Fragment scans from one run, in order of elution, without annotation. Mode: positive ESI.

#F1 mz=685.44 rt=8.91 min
Ion m/z = 685.44
INTENSITY = 1000

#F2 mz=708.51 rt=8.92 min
Ion m/z = 186.97; 209.91; 251.11; 439.20; 495.26; 496.26; 551.32; 552.33; 607.39; 608.40; 609.42; 663.46; 664.46; 665.46; 705.41; 705.45; 705.50; 706.51
INTENSITY = 76; 67; 66; 102; 761; 247; 915; 217; 1000; 452; 132; 711; 333; 84; 109; 123; 75; 60

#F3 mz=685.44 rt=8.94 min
Ion m/z = 685.44
INTENSITY = 1000

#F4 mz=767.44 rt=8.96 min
Ion m/z = 100.07; 101.07; 102.08; 110.02; 685.44; 686.44; 687.44; 765.39
INTENSITY = 114; 31; 46; 69; 1000; 474; 80; 35

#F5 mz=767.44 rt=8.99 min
Ion m/z = 100.07; 110.02; 685.44; 686.44; 687.44
INTENSITY = 47; 57; 1000; 363; 126

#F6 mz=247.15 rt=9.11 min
Ion m/z = 124.05; 148.05; 162.97; 166.98; 184.86; 189.08
INTENSITY = 1000; 264; 108; 68; 176; 55

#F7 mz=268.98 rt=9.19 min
Ion m/z = 104.95; 105.95; 120.95; 144.91; 148.05; 171.06; 184.86; 186.96
INTENSITY = 1000; 37; 34; 64; 51; 36; 159; 144

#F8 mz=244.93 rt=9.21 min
Ion m/z = 80.90; 104.95; 107.02; 107.92; 124.05; 125.05; 148.05; 149.06; 160.99; 162.97; 165.08; 182.87; 184.86; 245.15
INTENSITY = 85; 100; 116; 93; 1000; 63; 303; 77; 51; 82; 101; 49; 184; 49

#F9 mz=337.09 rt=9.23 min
Ion m/z = 104.95; 107.02; 147.06; 172.05; 175.00; 184.86; 189.09; 195.06; 213.09; 230.12; 256.12; 335.16; 335.21; 337.09; 337.18
INTENSITY = 337; 509; 202; 265; 593; 515; 226; 259; 780; 434; 256; 223; 355; 542; 1000

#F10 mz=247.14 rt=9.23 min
Ion m/z = 83.01; 104.95; 107.02; 107.92; 124.05; 125.05; 148.05; 162.87; 165.08; 184.86; 189.09; 205.96; 245.12
INTENSITY = 66; 83; 90; 125; 1000; 182; 256; 56; 65; 55; 69; 61; 45

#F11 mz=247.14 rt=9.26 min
Ion m/z = 80.90; 83.01; 107.02; 107.92; 124.05; 125.05; 148.05; 165.08; 189.08
INTENSITY = 47; 66; 101; 88; 1000; 43; 165; 92; 33

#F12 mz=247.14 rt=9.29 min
Ion m/z = 107.02; 124.05; 125.05; 148.05; 149.05; 165.08; 189.08
INTENSITY = 52; 1000; 33; 261; 73; 123; 42

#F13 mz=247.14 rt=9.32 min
Ion m/z = 65.98; 80.90; 83.01; 107.01; 107.92; 124.05; 125.05; 148.05; 162.87; 165.08; 189.08; 190.09; 245.12
INTENSITY = 57; 100; 49; 55; 69; 1000; 100; 329; 44; 124; 62; 50; 43

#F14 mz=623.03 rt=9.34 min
Ion m/z = 184.86; 214.94; 228.96; 229.97; 242.82; 289.93; 291.92; 331.94; 346.78; 393.96; 413.96; 415.96; 455.97; 475.99; 477.98; 540.00; 558.01; 623.03
INTENSITY = 97; 84; 885; 80; 181; 105; 103; 118; 166; 186; 106; 82; 100; 229; 353; 1000; 252; 859

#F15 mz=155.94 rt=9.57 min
Ion m/z = 57.88; 70.91; 72.89; 74.89; 90.90; 92.90; 98.93; 100.90; 108.92; 116.93; 126.93; 131.92; 132.92; 142.92; 148.93; 149.94; 150.93; 152.93
INTENSITY = 124; 211; 742; 83; 1000; 132; 108; 363; 196; 266; 98; 112; 688; 219; 254; 87; 630; 91

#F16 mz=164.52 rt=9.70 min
Ion m/z = 105.96; 106.48; 108.01; 115.48; 118.98; 121.98; 123.03; 123.97; 124.49; 132.92; 134.02; 136.01; 136.04; 140.98; 144.00; 148.04; 149.05; 151.03
INTENSITY = 97; 157; 107; 392; 176; 98; 172; 1000; 326; 117; 99; 84; 110; 139; 123; 261; 157; 140

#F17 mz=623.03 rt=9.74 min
Ion m/z = 289.92; 331.94; 351.95; 353.94; 393.96; 413.97; 415.96; 455.98; 457.98; 475.99; 477.98; 540.00; 541.00; 558.01; 623.03
INTENSITY = 43; 73; 48; 40; 155; 94; 110; 155; 41; 188; 309; 783; 90; 289; 1000

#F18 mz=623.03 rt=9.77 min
Ion m/z = 289.92; 331.94; 351.95; 353.94; 393.96; 413.97; 415.96; 455.98; 475.99; 477.98; 540.00; 541.01; 558.01; 623.03
INTENSITY = 56; 71; 50; 40; 183; 91; 104; 150; 189; 281; 820; 82; 281; 1000

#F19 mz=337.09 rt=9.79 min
Ion m/z = 98.93; 101.91; 116.94; 134.96; 152.97; 160.97; 176.90; 195.06; 212.93; 214.93; 216.93; 234.93; 250.95; 252.95; 256.94; 274.96; 292.97; 337.09
INTENSITY = 775; 96; 313; 123; 84; 87; 122; 352; 111; 94; 118; 151; 135; 224; 302; 417; 1000; 293

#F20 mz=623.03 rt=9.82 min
Ion m/z = 269.92; 289.93; 331.94; 351.95; 393.96; 413.97; 415.96; 455.98; 457.98; 475.99; 477.98; 540.00; 541.00; 558.01; 623.03
INTENSITY = 40; 43; 84; 67; 184; 118; 130; 143; 41; 173; 312; 855; 78; 283; 1000

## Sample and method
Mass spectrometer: impact HD
Run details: run type: blank
Title: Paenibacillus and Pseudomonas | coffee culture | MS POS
